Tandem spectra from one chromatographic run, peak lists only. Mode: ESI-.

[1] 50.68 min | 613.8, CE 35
367.4:186 389.5:440 441.5:249 462.9:165 517.9:152 539.9:298 551.7:152 564.1:357 567.1:574 567.8:999 568.6:296 570.0:259 591.1:449 592.8:403

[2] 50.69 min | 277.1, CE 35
199.2:101 215.2:239 217.2:50 231.0:42 233.1:109 241.2:159 259.1:999

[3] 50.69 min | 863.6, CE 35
283.4:214 297.1:677 581.7:183 595.5:511 646.0:400 747.7:336 753.8:315 770.7:195 807.7:283 816.8:370 819.8:434 822.7:429 844.0:313 845.1:999

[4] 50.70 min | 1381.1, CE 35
1351.4:191 1357.8:999 1359.8:917

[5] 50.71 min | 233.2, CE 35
215.0:999 217.1:52

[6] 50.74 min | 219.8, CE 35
174.9:172 182.6:69 201.1:760 201.8:999 219.8:136

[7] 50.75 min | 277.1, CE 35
199.1:95 215.2:164 231.0:75 232.9:59 259.2:999

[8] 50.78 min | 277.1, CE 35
199.1:112 215.2:137 217.0:51 241.2:55 259.1:999

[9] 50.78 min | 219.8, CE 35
173.0:177 174.0:131 175.1:359 175.9:84 177.0:67 201.1:999 201.8:969 202.8:76 220.0:92

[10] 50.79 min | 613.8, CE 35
321.2:179 354.9:192 404.0:454 497.3:189 500.3:242 522.3:470 537.9:166 540.6:189 569.7:505 573.0:675 584.2:250 595.7:999 596.3:318 605.5:203

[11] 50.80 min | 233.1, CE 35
215.1:999

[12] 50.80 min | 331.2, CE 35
235.0:223 269.5:91 275.0:42 285.2:290 293.0:62 295.3:185 303.0:46 313.2:999

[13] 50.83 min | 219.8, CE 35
163.1:87 175.1:501 176.0:53 189.9:46 201.1:649 202.0:999 202.9:50

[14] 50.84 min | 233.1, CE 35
215.1:999 217.2:46

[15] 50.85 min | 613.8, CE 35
384.9:222 517.7:315 523.9:270 555.4:213 567.0:999 568.2:407 570.1:380 575.3:192 578.2:537 591.5:447 595.1:593 596.0:224 604.4:323 613.6:500

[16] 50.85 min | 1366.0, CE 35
1106.2:463 1269.1:741 1285.2:999 1321.6:742 1347.8:753

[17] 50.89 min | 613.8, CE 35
387.0:181 469.7:233 479.0:282 501.1:220 513.5:174 517.3:299 529.2:177 553.6:433 566.9:235 568.0:999 569.7:246 577.4:186 595.3:577 596.0:366

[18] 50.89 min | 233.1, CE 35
215.2:999

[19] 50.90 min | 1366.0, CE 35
1277.7:171 1339.1:738 1345.8:999

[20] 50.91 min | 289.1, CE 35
227.1:42 245.1:60 253.0:57 271.1:999

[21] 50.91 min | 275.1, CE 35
213.2:95 231.1:74 239.1:382 257.2:999

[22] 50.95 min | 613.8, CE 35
509.1:173 523.6:167 538.3:252 555.1:282 567.2:999 575.1:212 576.1:217 577.7:602 590.6:427 592.4:473 595.2:354 596.2:905 597.1:203 613.7:292

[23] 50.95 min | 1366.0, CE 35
1006.4:280 1205.9:584 1366.1:999

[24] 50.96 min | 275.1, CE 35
229.4:41 239.1:262 257.2:999

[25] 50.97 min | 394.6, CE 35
132.7:265 319.3:307 323.9:156 325.2:241 325.8:178 331.8:232 333.3:344 335.2:157 348.2:817 349.1:565 350.3:211 351.2:600 358.2:999 376.2:418

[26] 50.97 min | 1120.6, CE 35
605.0:314 1076.3:645 1079.8:975 1101.7:999 1102.6:648

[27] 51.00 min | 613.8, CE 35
369.0:139 401.0:543 442.6:483 470.9:239 522.3:188 541.9:563 558.9:133 566.8:155 568.2:999 570.7:280 577.2:470 583.1:294 595.3:740 596.2:178

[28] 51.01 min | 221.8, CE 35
109.1:93 135.9:73 150.9:59 177.0:67 179.1:69 184.9:69 201.2:195 203.8:999 205.0:104

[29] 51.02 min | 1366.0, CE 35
1338.5:779 1343.2:999 1358.4:453

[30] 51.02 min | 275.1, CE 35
231.0:46 239.2:311 257.2:999

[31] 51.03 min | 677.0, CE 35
391.1:653 483.2:294 548.9:230 573.4:188 605.9:305 629.6:200 633.5:918 641.3:594 653.7:236 658.6:999 659.5:388 662.3:323 667.7:505 676.7:682

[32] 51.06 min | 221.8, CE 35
94.8:85 126.0:84 165.1:146 176.9:186 178.0:166 179.0:82 183.7:41 185.1:56 203.1:267 203.8:999 205.2:90 207.0:96 208.1:78 222.0:291

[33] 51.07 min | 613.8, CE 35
399.0:464 517.6:324 523.4:245 524.9:214 539.1:381 556.0:248 559.9:601 567.3:401 568.0:226 569.8:406 582.3:208 595.6:999 596.7:341 604.3:290

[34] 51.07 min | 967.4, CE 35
885.8:267 920.4:999 921.5:189 952.7:83

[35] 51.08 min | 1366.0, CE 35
1106.1:691 1224.9:370 1297.4:999

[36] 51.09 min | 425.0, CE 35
197.9:114 283.2:265 328.0:323 335.5:165 340.0:105 367.2:118 369.3:178 374.7:210 379.2:686 381.1:241 387.2:124 389.0:378 401.9:359 406.9:999

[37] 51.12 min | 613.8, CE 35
181.0:414 456.5:403 487.7:563 508.0:681 517.0:460 530.9:813 567.1:573 568.2:601 568.9:451 578.4:425 588.7:999 595.2:510 595.9:565 597.2:420

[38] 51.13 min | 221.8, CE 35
97.1:54 131.1:59 177.1:90 178.0:79 184.8:59 193.2:66 203.8:999 204.9:109 221.9:99

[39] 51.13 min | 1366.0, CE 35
1205.9:184 1300.7:999 1348.4:423

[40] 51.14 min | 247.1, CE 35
229.2:999

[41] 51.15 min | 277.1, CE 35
164.9:44 199.2:73 215.1:147 233.1:101 241.1:83 259.2:999 260.2:59

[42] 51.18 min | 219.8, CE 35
175.2:339 176.1:85 182.3:46 191.2:46 201.3:689 201.9:999 202.9:43

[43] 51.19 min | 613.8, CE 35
325.2:312 467.2:172 490.6:273 551.8:464 566.8:748 567.5:573 569.7:739 575.3:999 577.9:184 595.3:613 595.9:841 599.2:979 611.0:343 613.7:396

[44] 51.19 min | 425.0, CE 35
201.2:304 288.1:330 325.4:527 329.2:454 352.9:350 353.6:336 378.9:649 380.4:534 381.2:643 389.2:418 394.9:277 397.0:672 406.9:999 409.8:354

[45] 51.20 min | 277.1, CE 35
163.1:86 199.0:201 215.0:118 225.3:47 231.1:87 233.1:259 241.1:189 249.5:79 259.2:999 263.1:77

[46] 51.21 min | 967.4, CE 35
937.3:226 943.4:999

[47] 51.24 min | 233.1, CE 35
215.1:999

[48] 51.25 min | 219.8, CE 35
172.8:134 175.1:301 176.0:162 201.1:681 201.9:999 220.0:133

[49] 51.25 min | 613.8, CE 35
402.9:166 520.3:231 545.1:132 567.1:359 568.1:999 569.0:261 570.4:173 577.8:192 591.1:162 592.5:540 595.9:794 604.1:301 604.7:185 605.4:161

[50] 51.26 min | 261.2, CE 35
215.0:80 243.2:999

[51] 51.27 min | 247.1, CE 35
202.9:46 229.2:999

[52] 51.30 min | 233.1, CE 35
215.1:999

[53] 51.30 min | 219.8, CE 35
173.0:118 175.1:382 176.2:74 181.7:43 191.1:56 201.0:594 201.9:999 202.9:45 214.9:45

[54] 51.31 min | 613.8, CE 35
324.2:100 411.0:151 465.1:108 497.9:93 544.1:96 551.3:380 567.5:999 568.5:386 570.8:88 587.1:156 595.4:725 604.2:396 605.0:297 614.0:135

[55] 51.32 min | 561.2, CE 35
474.0:380 497.0:288 498.0:432 499.4:229 503.5:287 508.1:392 515.1:470 517.3:243 530.9:356 541.2:512 542.9:999 543.8:466 553.4:632 561.0:285

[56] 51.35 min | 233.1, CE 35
215.2:999

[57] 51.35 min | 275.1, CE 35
231.0:41 239.2:269 257.2:999

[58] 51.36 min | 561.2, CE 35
192.9:69 295.2:112 385.5:91 420.1:71 477.9:86 481.2:103 493.0:163 514.1:304 515.0:644 516.5:186 529.8:167 537.1:275 542.9:999 544.1:303

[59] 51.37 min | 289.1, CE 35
243.0:49 245.1:52 253.2:99 255.2:41 271.2:999

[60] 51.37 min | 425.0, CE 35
300.1:559 310.9:324 357.3:490 371.4:968 382.9:999 407.0:888

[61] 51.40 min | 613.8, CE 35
183.0:133 405.5:259 419.0:151 484.9:156 519.3:301 546.1:172 568.2:999 570.3:299 577.1:175 581.9:178 594.5:195 595.2:177 596.5:387 599.0:220

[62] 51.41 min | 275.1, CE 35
239.2:171 241.2:49 257.2:999

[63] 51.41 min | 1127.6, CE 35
572.4:999 1081.1:568 1083.7:967 1109.8:396

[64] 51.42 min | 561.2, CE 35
420.1:467 457.5:155 463.6:125 465.4:257 488.9:125 514.6:999 515.5:191 516.2:160 526.0:245 529.3:434 537.5:227 543.3:266 543.9:439 552.2:321

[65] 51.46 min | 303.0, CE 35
285.1:999

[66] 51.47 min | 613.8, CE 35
435.3:156 517.2:401 546.2:223 549.6:156 567.3:935 568.1:520 569.2:294 570.4:262 577.7:340 585.9:238 590.8:221 595.2:999 596.3:613 604.6:196

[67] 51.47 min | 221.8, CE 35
106.1:44 148.9:115 159.0:126 174.9:49 177.1:147 193.2:56 201.2:88 202.9:66 203.9:999 205.1:70 221.9:53

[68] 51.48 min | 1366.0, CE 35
1106.0:357 1206.2:231 1348.5:999

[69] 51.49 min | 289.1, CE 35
227.2:52 253.3:138 271.1:999

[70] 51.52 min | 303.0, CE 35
285.1:999

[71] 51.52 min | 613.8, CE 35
467.1:404 522.1:428 547.1:954 549.2:513 553.1:318 567.2:999 570.0:271 577.5:283 581.4:841 590.1:550 594.5:622 595.5:393 596.1:777 613.6:783

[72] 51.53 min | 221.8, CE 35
98.2:46 105.0:60 121.8:43 136.9:70 159.1:388 160.0:126 177.1:212 179.1:84 183.5:45 185.0:48 203.2:299 203.8:999 204.9:70 221.9:71

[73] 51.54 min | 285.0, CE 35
223.0:64 239.1:64 241.3:153 267.2:999 269.0:666 270.1:115

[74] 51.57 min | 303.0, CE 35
285.0:999

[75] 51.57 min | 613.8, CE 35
421.7:373 473.0:511 507.6:413 508.9:382 525.1:373 525.8:564 539.1:380 566.9:771 568.0:599 582.1:803 593.7:466 595.2:841 595.8:999 605.6:443

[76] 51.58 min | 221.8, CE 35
123.9:46 136.9:40 159.1:454 177.1:401 177.8:81 183.0:96 183.9:83 185.0:47 186.1:79 203.1:248 203.9:999 204.9:140 206.4:45 222.0:111

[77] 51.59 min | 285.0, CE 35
225.0:48 239.0:56 241.0:92 267.0:999 268.1:70 269.1:510

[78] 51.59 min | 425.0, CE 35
211.8:145 307.4:168 309.0:149 324.8:134 331.3:153 339.1:220 357.1:314 363.0:207 366.1:190 381.4:218 389.2:191 390.0:305 406.1:384 407.2:999

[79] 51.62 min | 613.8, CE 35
280.3:281 439.1:209 476.4:214 522.9:295 523.9:280 534.1:164 554.4:293 567.2:833 568.0:738 574.9:463 577.6:445 594.9:542 595.7:668 605.0:999

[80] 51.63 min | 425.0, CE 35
165.0:175 209.0:97 329.0:108 337.2:244 352.1:202 379.1:327 381.2:318 386.6:169 388.1:122 389.0:388 391.4:98 406.8:999 407.5:502 424.8:170

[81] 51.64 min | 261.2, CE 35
217.0:69 243.1:999

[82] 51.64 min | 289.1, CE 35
227.3:47 245.1:81 253.1:83 271.2:999

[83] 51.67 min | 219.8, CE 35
173.1:88 175.0:254 176.1:80 183.0:47 184.9:109 201.2:352 201.9:999 205.2:48 219.8:129

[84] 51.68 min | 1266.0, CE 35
1006.3:123 1106.1:999 1231.8:273 1248.0:113

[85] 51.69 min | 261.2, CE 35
214.9:57 217.1:52 243.1:999

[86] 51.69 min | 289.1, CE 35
245.1:42 253.2:108 271.3:999

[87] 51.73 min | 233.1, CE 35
215.1:999

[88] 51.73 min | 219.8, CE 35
163.2:46 173.1:150 175.1:586 190.9:79 201.3:999 201.9:808 202.9:45 205.0:118 219.9:110

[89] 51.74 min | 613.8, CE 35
314.2:187 466.9:220 510.9:170 523.3:596 526.3:168 530.4:322 549.1:748 556.3:395 566.7:231 570.9:348 584.2:355 586.0:999 594.1:232 595.3:383

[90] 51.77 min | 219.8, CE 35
173.0:177 175.2:875 175.9:240 201.2:999 202.0:957 204.9:118 219.8:88

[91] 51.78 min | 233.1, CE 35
215.1:999

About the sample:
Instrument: LTQ-FT (Thermo Fisher Scientific)
This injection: blank injection
Title: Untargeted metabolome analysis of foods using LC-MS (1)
